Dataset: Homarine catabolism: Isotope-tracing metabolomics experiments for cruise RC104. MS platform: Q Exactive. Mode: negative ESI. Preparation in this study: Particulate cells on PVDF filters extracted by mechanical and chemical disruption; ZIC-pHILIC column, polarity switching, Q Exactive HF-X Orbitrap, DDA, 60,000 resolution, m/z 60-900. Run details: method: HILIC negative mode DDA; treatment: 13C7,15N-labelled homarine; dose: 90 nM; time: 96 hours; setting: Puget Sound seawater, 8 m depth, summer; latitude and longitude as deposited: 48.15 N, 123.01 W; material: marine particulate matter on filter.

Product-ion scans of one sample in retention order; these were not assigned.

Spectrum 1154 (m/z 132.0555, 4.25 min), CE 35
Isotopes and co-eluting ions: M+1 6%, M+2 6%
INTENSE [50-100%] | 67.0289, 91.0289, 132.0556
MODERATE [10-50%] | 65.0133, 77.0132, 81.0445, 105.0446
FAINT [0-10%] | 64.0181, 67.0613, 68.8843, 73.0220, 93.0000, 112.9438, 120.8612

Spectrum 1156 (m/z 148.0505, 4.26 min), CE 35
INTENSE [50-100%] | 78.9176
MODERATE [10-50%] | 92.0493, 146.0964, 148.0504
FAINT [0-10%] | 65.0134, 68.0045, 69.9600, 106.0399, 118.0088

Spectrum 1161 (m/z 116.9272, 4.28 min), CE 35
INTENSE [50-100%] | 116.9273
MODERATE [10-50%] | 99.9245
FAINT [0-10%] | 90.0085

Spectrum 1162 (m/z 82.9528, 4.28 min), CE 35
INTENSE [50-100%] | 82.9529
FAINT [0-10%] | 66.9580

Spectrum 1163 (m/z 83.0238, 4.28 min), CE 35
INTENSE [50-100%] | 66.9580, 83.0238

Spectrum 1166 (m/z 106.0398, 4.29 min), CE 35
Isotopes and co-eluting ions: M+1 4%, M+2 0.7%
INTENSE [50-100%] | 106.0399
MODERATE [10-50%] | 64.0180, 65.0133
FAINT [0-10%] | 59.9953

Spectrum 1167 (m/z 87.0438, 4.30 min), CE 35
INTENSE [50-100%] | 87.0438
FAINT [0-10%] | 62.0279

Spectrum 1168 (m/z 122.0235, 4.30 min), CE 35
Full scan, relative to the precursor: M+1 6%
INTENSE [50-100%] | 122.0236
FAINT [0-10%] | 79.0289, 81.0445, 94.0285

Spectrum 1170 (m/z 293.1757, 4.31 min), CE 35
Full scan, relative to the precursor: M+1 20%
INTENSE [50-100%] | 221.1543, 236.1051
MODERATE [10-50%] | 220.1463, 293.1772
FAINT [0-10%] | 61.9872, 71.0126, 79.9560, 86.0359, 96.9589, 110.1091, 112.0684, 192.1149, 218.0938, 226.8818, 235.1340

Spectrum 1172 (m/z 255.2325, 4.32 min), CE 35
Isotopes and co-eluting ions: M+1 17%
INTENSE [50-100%] | 255.2327
FAINT [0-10%] | 255.0886

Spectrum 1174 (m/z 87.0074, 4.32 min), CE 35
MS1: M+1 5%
INTENSE [50-100%] | 87.0075
FAINT [0-10%] | 62.9153, 74.9511, 82.0979

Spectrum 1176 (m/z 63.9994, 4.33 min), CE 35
INTENSE [50-100%] | 63.9913
MODERATE [10-50%] | 63.9994
FAINT [0-10%] | 62.9962, 63.9612

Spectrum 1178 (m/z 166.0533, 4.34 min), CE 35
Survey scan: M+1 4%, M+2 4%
INTENSE [50-100%] | 166.0535
MODERATE [10-50%] | 79.9561
FAINT [0-10%] | 80.9639

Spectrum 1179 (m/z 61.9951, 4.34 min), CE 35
INTENSE [50-100%] | 61.9871
MODERATE [10-50%] | 61.9952

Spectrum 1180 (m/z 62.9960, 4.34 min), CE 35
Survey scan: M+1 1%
INTENSE [50-100%] | 62.9961
FAINT [0-10%] | 60.9918

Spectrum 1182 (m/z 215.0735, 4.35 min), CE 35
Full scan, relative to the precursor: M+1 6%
INTENSE [50-100%] | 215.0735
MODERATE [10-50%] | 65.9570, 66.9648, 149.1154
FAINT [0-10%] | 64.9690, 85.0283, 92.0494, 93.0526, 94.0365, 96.9589, 112.0153, 113.0232, 138.0385, 139.0420, 142.9964, 143.9997, 144.0080, 147.0998, 158.0072, 159.0107, 171.0191, 172.0029

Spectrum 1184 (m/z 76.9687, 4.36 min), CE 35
INTENSE [50-100%] | 76.9688
FAINT [0-10%] | 59.9661, 59.9840

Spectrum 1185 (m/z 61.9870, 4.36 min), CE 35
INTENSE [50-100%] | 61.9871
MODERATE [10-50%] | 61.9952
FAINT [0-10%] | 60.9919

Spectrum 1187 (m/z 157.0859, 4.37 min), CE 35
INTENSE [50-100%] | 93.0526
MODERATE [10-50%] | 65.0133, 74.9925, 90.9701, 92.0493, 130.0399, 157.0860
FAINT [0-10%] | 71.0126, 77.9642, 78.9720, 79.9561, 79.9798, 85.0281, 85.0646, 89.0132, 91.0289, 95.0490, 113.0594, 113.0959, 115.0290, 134.9720, 139.0754

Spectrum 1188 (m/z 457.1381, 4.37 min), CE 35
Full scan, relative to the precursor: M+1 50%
INTENSE [50-100%] | 457.1387
MODERATE [10-50%] | 80.9639, 225.0069
FAINT [0-10%] | 79.9562, 94.9794, 125.0233, 148.9900, 164.9860, 187.0472, 248.8721, 302.0297, 331.1821, 377.8655, 384.8752

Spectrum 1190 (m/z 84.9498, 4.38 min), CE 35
INTENSE [50-100%] | 84.9499
FAINT [0-10%] | 68.9550

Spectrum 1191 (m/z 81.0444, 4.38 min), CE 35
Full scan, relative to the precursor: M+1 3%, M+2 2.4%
INTENSE [50-100%] | 81.0445
MODERATE [10-50%] | 65.0133
FAINT [0-10%] | 64.0180

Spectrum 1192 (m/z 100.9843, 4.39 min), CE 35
INTENSE [50-100%] | 56.9945, 74.9925
MODERATE [10-50%] | 59.8950, 60.0778, 60.9918, 84.9498

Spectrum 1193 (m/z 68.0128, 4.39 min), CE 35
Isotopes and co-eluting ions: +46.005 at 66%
INTENSE [50-100%] | 68.0130
MODERATE [10-50%] | 50.0024
FAINT [0-10%] | 51.8614, 54.5333, 54.6369, 54.9961, 55.6153, 56.7143, 62.4477, 63.7822, 65.9973, 66.4660

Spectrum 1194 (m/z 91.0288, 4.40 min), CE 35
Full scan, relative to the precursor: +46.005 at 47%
INTENSE [50-100%] | 91.0289
MODERATE [10-50%] | 50.0024, 74.9895
FAINT [0-10%] | 53.9102, 59.9660, 61.9854, 63.9060, 64.0056, 64.0180, 65.0133, 75.9610

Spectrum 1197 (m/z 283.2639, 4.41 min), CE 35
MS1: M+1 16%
INTENSE [50-100%] | 283.2640

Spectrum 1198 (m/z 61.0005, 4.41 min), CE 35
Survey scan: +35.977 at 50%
INTENSE [50-100%] | 60.9918

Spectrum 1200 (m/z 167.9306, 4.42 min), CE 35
INTENSE [50-100%] | 61.9871, 82.9529
MODERATE [10-50%] | 81.9518
FAINT [0-10%] | 81.9603, 85.0395, 124.0835, 167.9310

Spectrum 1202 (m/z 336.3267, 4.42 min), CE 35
INTENSE [50-100%] | 336.3272
FAINT [0-10%] | 58.0286, 65.9931, 73.1016, 82.9528, 84.9498, 91.9202, 274.8807, 292.9169, 302.0244, 318.8890

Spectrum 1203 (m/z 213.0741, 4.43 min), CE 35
INTENSE [50-100%] | 213.0779
MODERATE [10-50%] | 64.9690, 149.1155
FAINT [0-10%] | 63.9612, 65.9684, 66.9648, 92.0493, 93.0527, 136.0427, 137.0460, 141.0005, 142.0042, 146.0964, 147.0998, 148.1122, 156.0115, 157.0152

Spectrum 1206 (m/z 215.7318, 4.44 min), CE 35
INTENSE [50-100%] | 144.0081
MODERATE [10-50%] | 65.9570, 66.9648, 85.0281, 86.0315, 148.1033, 148.1122, 189.0775
FAINT [0-10%] | 68.9689, 92.0494, 146.0967, 175.0605

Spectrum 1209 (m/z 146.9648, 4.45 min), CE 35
INTENSE [50-100%] | 61.9871
FAINT [0-10%] | 51.0335, 65.0133, 68.0190, 82.0397, 91.0289, 105.0446, 106.0398, 107.0390, 107.9697, 119.0239

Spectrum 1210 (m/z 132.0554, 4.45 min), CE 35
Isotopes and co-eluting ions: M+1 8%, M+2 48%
INTENSE [50-100%] | 67.0289, 91.0290, 132.0557
MODERATE [10-50%] | 65.0134, 77.0133, 81.0446, 105.0446
FAINT [0-10%] | 64.0181, 93.0002

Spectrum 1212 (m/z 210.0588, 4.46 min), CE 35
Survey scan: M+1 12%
INTENSE [50-100%] | 141.0005, 156.0115, 210.0588
MODERATE [10-50%] | 63.9611, 64.9690
FAINT [0-10%] | 61.9871, 69.8997, 86.9280, 91.0664, 92.0493, 93.0334, 132.0113, 134.0270, 146.0964, 154.1487, 156.0557, 183.0666

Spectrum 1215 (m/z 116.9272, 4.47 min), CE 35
INTENSE [50-100%] | 116.9273
MODERATE [10-50%] | 99.9245
FAINT [0-10%] | 90.0084

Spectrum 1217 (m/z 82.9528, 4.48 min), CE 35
INTENSE [50-100%] | 82.9529
FAINT [0-10%] | 66.9580

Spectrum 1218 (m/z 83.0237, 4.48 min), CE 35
INTENSE [50-100%] | 66.9580, 83.0238

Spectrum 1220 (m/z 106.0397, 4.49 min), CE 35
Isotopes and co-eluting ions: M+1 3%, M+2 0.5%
INTENSE [50-100%] | 106.0398
MODERATE [10-50%] | 64.0180, 65.0133
FAINT [0-10%] | 50.9489, 59.9953, 79.0290

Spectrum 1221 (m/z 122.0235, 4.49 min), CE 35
INTENSE [50-100%] | 122.0236
MODERATE [10-50%] | 63.0350, 75.9360, 94.0285
FAINT [0-10%] | 85.9217

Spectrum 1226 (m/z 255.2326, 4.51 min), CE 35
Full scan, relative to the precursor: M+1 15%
INTENSE [50-100%] | 255.2328
FAINT [0-10%] | 255.0885

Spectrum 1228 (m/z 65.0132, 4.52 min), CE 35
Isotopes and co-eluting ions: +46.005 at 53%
INTENSE [50-100%] | 65.0133
FAINT [0-10%] | 64.0055, 64.9690

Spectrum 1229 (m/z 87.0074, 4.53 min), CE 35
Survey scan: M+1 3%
INTENSE [50-100%] | 87.0075
FAINT [0-10%] | 74.0305, 75.8974

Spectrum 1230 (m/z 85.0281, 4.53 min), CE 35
INTENSE [50-100%] | 68.9550
MODERATE [10-50%] | 85.0282

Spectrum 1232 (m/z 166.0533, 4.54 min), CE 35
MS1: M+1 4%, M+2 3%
INTENSE [50-100%] | 166.0534
MODERATE [10-50%] | 79.9561
FAINT [0-10%] | 80.9639

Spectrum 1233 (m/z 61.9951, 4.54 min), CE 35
INTENSE [50-100%] | 61.9871
MODERATE [10-50%] | 61.9952
FAINT [0-10%] | 60.9919

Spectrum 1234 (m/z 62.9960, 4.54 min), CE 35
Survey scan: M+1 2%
INTENSE [50-100%] | 62.9961

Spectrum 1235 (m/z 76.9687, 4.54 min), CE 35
INTENSE [50-100%] | 76.9688
FAINT [0-10%] | 59.9660, 59.9840

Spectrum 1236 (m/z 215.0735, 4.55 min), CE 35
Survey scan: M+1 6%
INTENSE [50-100%] | 215.0735
MODERATE [10-50%] | 65.9570, 66.9648, 149.1155
FAINT [0-10%] | 64.9690, 66.9732, 85.0282, 92.0494, 93.0527, 93.0557, 113.0233, 136.0228, 138.0383, 139.0420, 142.9965, 143.9998, 144.0080, 147.0999, 158.0073, 159.0106, 171.0191, 172.0034

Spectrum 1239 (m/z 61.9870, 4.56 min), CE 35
INTENSE [50-100%] | 61.9871
MODERATE [10-50%] | 61.9952
FAINT [0-10%] | 60.9919

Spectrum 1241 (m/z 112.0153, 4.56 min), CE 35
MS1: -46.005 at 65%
INTENSE [50-100%] | 82.0369, 107.9528

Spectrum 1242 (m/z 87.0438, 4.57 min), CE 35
INTENSE [50-100%] | 87.0439
FAINT [0-10%] | 59.0127

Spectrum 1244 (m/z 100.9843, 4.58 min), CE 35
INTENSE [50-100%] | 56.9946, 60.9919, 74.9926, 84.9500
MODERATE [10-50%] | 58.0286

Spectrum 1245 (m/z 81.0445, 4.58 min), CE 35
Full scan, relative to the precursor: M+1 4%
INTENSE [50-100%] | 81.0445
MODERATE [10-50%] | 65.0133
FAINT [0-10%] | 63.9096, 64.0181

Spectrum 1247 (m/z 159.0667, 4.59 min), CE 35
INTENSE [50-100%] | 78.9176, 97.0282, 118.9408, 159.0665
MODERATE [10-50%] | 65.0133, 106.0400, 118.0398, 132.0555, 136.9514
FAINT [0-10%] | 59.0125, 61.9871, 74.9924, 76.9901, 85.0282, 91.0289, 93.0526, 97.0644, 113.0960, 115.0388, 115.0752, 119.0477, 141.0183

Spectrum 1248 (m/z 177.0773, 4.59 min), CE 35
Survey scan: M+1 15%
INTENSE [50-100%] | 79.9561, 136.9390
MODERATE [10-50%] | 63.9613, 73.0282, 75.0076, 78.9177, 79.9823, 87.0076, 103.0572, 134.0357, 136.9145, 149.0962, 150.0667, 177.0771

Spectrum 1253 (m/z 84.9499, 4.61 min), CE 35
INTENSE [50-100%] | 84.9499
FAINT [0-10%] | 68.9550

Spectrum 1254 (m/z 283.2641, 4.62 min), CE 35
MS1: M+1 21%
INTENSE [50-100%] | 283.2641

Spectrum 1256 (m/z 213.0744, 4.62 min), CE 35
INTENSE [50-100%] | 213.0780
MODERATE [10-50%] | 63.9612, 64.9690, 149.1155
FAINT [0-10%] | 65.9684, 66.9649, 92.0493, 93.0333, 93.0526, 136.0428, 137.0463, 141.0005, 142.0041, 146.0967, 147.0999, 148.1121, 156.0115, 157.0151

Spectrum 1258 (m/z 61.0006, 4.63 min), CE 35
INTENSE [50-100%] | 60.9919

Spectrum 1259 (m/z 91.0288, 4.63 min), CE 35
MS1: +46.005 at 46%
INTENSE [50-100%] | 91.0289
MODERATE [10-50%] | 50.0024, 74.9895
FAINT [0-10%] | 59.9661, 64.0180, 65.0133, 75.9610
